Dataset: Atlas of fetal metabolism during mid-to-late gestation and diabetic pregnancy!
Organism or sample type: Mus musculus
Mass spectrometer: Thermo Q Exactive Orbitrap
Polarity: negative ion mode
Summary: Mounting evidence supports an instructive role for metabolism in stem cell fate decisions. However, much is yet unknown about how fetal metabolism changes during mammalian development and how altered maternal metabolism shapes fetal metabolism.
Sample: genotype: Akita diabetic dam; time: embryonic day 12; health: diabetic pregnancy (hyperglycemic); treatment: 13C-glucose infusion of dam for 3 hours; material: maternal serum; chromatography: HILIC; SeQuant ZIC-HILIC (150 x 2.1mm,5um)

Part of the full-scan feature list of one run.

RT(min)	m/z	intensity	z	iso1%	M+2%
8.67	251.0024	6.1e4	-	-	-
8.67	683.1835	4.2e4	-	-	-
8.67	375.1292	2.7e4	-	-	-
8.67	140.9639	2.7e4	-	-	-
8.67	314.9767	2.5e4	-	-	-
8.67	171.0398	2.3e4	-	-	-
8.67	122.9659	2.3e4	-	-	-
8.67	467.9571	1.9e4	-	-	-
8.73	307.1498	2.3e5	1	25	18
8.73	259.0118	9.2e4	-	-	-
8.73	172.9564	8.1e4	-	-	-
8.73	310.9985	4.8e4	-	-	-
8.73	189.0027	3.7e4	-	-	-
8.73	198.9527	3.3e4	-	-	-
8.73	667.2059	2.8e4	-	-	-
8.73	757.9994	2.3e4	-	-	-
8.73	258.9198	1.8e4	-	-	-
8.78	351.0107	3.8e5	-	-	-
8.78	261.0717	3.5e5	1	9	-
8.78	84.0075	2.2e5	-	-	-
8.78	398.1284	2.0e5	1	15	-
8.78	131.0333	1.2e5	-	-	-
8.78	116.0336	1.0e5	-	-	-
8.78	313.1699	9.4e4	-	-	-
8.78	665.0706	9.1e4	1	35	-
8.78	239.0327	5.8e4	-	-	-
8.78	261.0273	5.5e4	-	-	-
8.78	229.0453	3.6e4	-	-	-
8.78	94.9914	3.5e4	-	-	-
8.78	478.0691	2.8e4	-	-	-
8.78	310.1603	2.8e4	-	-	-
8.78	94.9891	2.7e4	-	-	-
8.78	182.9764	2.5e4	-	-	-
8.78	431.0206	2.4e4	-	-	-
8.78	384.9862	2.4e4	-	-	-
8.78	136.9897	2.0e4	-	-	-
8.78	524.1378	1.9e4	-	-	-
8.78	371.0057	1.8e4	-	-	-
8.83	494.0467	9.7e4	-	-	-
8.83	470.0470	8.2e4	-	-	-
8.83	347.0378	7.3e4	-	-	-
8.83	429.9672	6.7e4	-	-	-
8.83	681.0459	6.4e4	-	-	-
8.83	145.0316	6.4e4	-	-	-
8.83	428.9666	5.1e4	-	-	-
8.83	144.9925	4.7e4	-	-	-
8.83	80.9635	4.3e4	-	-	-
8.83	353.0310	3.8e4	-	-	-
8.83	651.0763	3.7e4	-	-	-
8.83	210.0064	3.5e4	-	-	-
8.83	370.0106	3.2e4	-	-	-
8.83	498.0465	2.7e4	-	-	-
8.89	193.0338	4.4e5	1	17	10
8.89	607.1293	1.2e5	-	-	-
8.89	148.0226	1.2e5	-	-	-
8.89	274.1396	9.6e4	-	-	-
8.89	182.9551	9.0e4	-	-	-
8.89	182.9558	8.2e4	-	-	-
8.89	293.1339	6.8e4	-	-	-
8.89	199.0540	5.0e4	-	-	-
8.89	196.0438	4.5e4	-	-	-
8.89	233.1534	4.5e4	-	-	-
8.89	245.9541	3.9e4	-	-	-
8.89	184.9510	3.0e4	-	-	-
8.89	74.0232	1.9e4	-	-	-
8.94	431.0142	1.8e5	-	-	-
8.94	449.0246	1.3e5	-	-	-
8.94	221.0587	1.3e5	-	-	-
8.94	194.9955	4.8e4	-	-	-
8.94	644.9400	4.0e4	-	-	-
8.94	130.9969	3.8e4	-	-	-
8.94	299.1543	3.1e4	-	-	-
8.94	85.0027	2.4e4	-	-	-
8.99	720.9346	2.2e5	-	-	-
8.99	254.9119	1.3e5	-	-	-
8.99	174.9452	1.1e5	-	-	-
8.99	216.9270	9.9e4	-	-	-
8.99	314.9040	6.7e4	-	-	-
8.99	246.9521	5.1e4	-	-	-
8.99	333.0572	5.1e4	-	-	-
8.99	182.9445	3.5e4	-	-	-
8.99	112.9839	3.2e4	-	-	-
8.99	171.1011	3.1e4	-	-	-
9.04	96.9931	4.3e5	-	-	-
9.04	96.9578	4.2e5	-	-	-
9.04	622.9580	3.2e5	-	-	-
9.04	96.9790	3.2e5	-	-	-
9.04	96.9708	2.2e5	-	-	-
9.04	606.9806	1.8e5	-	-	-
9.04	227.9812	1.7e5	-	-	-
9.04	122.9052	1.3e5	-	-	-
9.04	118.9498	1.2e5	-	-	-
9.04	136.9479	1.1e5	-	-	-
9.04	258.9903	1.1e5	-	-	-
9.04	196.9493	1.1e5	-	-	-
9.04	96.9753	9.8e4	-	-	-
9.04	172.0234	8.9e4	-	-	-
9.04	308.0566	8.5e4	-	-	-
9.04	277.0320	7.2e4	-	-	-
9.04	329.0843	4.2e4	-	-	-
9.10	212.0036	4.4e5	-	-	-
9.10	509.0038	4.4e5	1	23	-
9.10	140.9157	3.6e5	-	-	-
9.10	96.9431	2.7e5	-	-	-
9.10	96.9713	2.5e5	-	-	-
9.10	182.9953	2.2e5	-	-	-
9.10	855.0180	2.0e5	-	-	-
9.10	401.0673	1.4e5	-	-	-
9.10	839.0402	1.2e5	1	49	-
9.10	448.9875	9.4e4	-	-	-
9.10	433.0079	8.5e4	-	-	-
9.10	96.9544	7.2e4	-	-	-
9.10	152.9254	6.8e4	-	-	-
9.10	952.9935	6.0e4	-	-	-
9.10	146.0443	4.7e4	-	-	-
9.10	78.9497	3.5e4	-	-	-
9.10	78.9392	3.0e4	-	-	-
9.15	133.0297	4.8e5	-	-	-
9.15	133.0178	2.9e5	-	-	-
9.15	132.9936	2.4e5	-	-	-
9.15	430.9979	2.1e5	-	-	-
9.15	509.0910	1.8e5	-	-	-
9.15	163.0232	1.4e5	-	-	-
9.15	230.9955	1.4e5	-	-	-
9.15	239.0584	3.7e4	-	-	-
9.21	261.0062	3.0e5	-	-	-
9.21	236.9866	2.6e5	-	-	-
9.21	543.0351	2.5e5	2	40	-
9.21	463.0499	2.1e5	-	-	-
9.21	311.0175	2.1e5	-	-	-
9.21	71.0122	1.9e5	-	-	-
9.21	295.0037	1.2e5	-	-	-
9.21	259.0214	1.0e5	-	-	-
9.21	118.0121	8.7e4	-	-	-
9.21	137.0244	4.5e4	-	-	-
9.21	134.9594	3.8e4	-	-	-
9.26	351.0110	4.8e5	-	-	-
9.26	329.1126	3.4e5	-	-	-
9.26	328.9495	3.1e5	-	-	-
9.26	133.0282	2.9e5	-	-	-
9.26	535.0461	2.8e5	2	46	-
9.26	164.0387	2.6e5	-	-	-
9.26	168.0048	2.4e5	-	-	-
9.26	90.9697	2.0e5	-	-	-
9.26	384.9866	1.0e5	-	-	-
9.31	164.0041	5.5e5	-	-	-
9.31	82.2574	4.5e5	-	-	-
9.31	337.0182	3.6e5	-	-	-
9.31	169.9748	2.7e5	-	-	-
9.31	164.0191	2.6e5	-	-	-
9.31	989.1019	2.4e5	-	-	-
9.31	816.0944	2.2e5	2	63	-
9.31	80.1197	1.8e5	-	-	-
9.31	73.2306	1.8e5	-	-	-
9.31	659.5672	1.3e5	-	-	-
9.31	527.9551	1.1e5	-	-	-
9.36	165.0079	6.3e5	2	26	-
9.36	808.1049	3.7e5	2	79	-
9.36	369.0080	3.5e5	-	-	-
9.36	329.5312	2.5e5	-	-	-
9.36	663.0580	2.2e5	-	-	-
9.36	725.0583	1.7e5	-	-	-
9.36	505.9855	1.4e5	-	-	-
9.36	140.0006	1.1e5	-	-	-
9.41	164.0157	5.8e5	-	-	-
9.41	72.7705	4.1e5	-	-	-
9.41	527.0575	2.9e5	2	67	-
9.41	71.5666	2.4e5	-	-	-
9.41	164.0400	1.7e5	-	-	-
9.41	164.0211	1.5e5	-	-	-
9.41	88.0372	1.3e5	-	-	-
9.41	692.5776	1.3e5	2	96	-
9.41	743.0649	1.2e5	-	-	-
9.41	182.8962	1.0e5	-	-	-
9.41	125.9848	8.8e4	-	-	-
9.47	155.9953	5.6e5	-	-	-
9.47	647.0799	5.2e5	1	35	-
9.47	801.1174	5.0e5	2	51	-
9.47	313.1298	4.8e5	-	-	-
9.47	800.1170	3.6e5	-	-	-
9.47	256.0538	2.8e5	-	-	-
9.47	163.9819	2.6e5	-	-	-
9.47	156.4693	2.4e5	-	-	-
9.47	71.4542	2.2e5	-	-	-
9.47	153.9970	2.1e5	-	-	-
9.47	165.5138	2.0e5	-	-	-
9.47	78.5135	1.7e5	-	-	-
9.47	163.9795	1.0e5	-	-	-
9.47	74.9922	8.2e4	-	-	-
9.52	313.9900	6.1e5	-	-	-
9.52	425.0789	5.9e5	-	-	-
9.52	335.0330	5.9e5	-	-	-
9.52	163.9557	5.4e5	2	20	-
9.52	785.1399	5.3e5	-	-	-
9.52	792.6284	5.2e5	1	69	-
9.52	725.0867	4.7e5	1	50	35
9.52	314.1099	4.6e5	-	-	-
9.52	253.0301	4.2e5	-	-	-
9.52	212.0638	3.8e5	-	-	-
9.52	228.0225	3.6e5	-	-	-
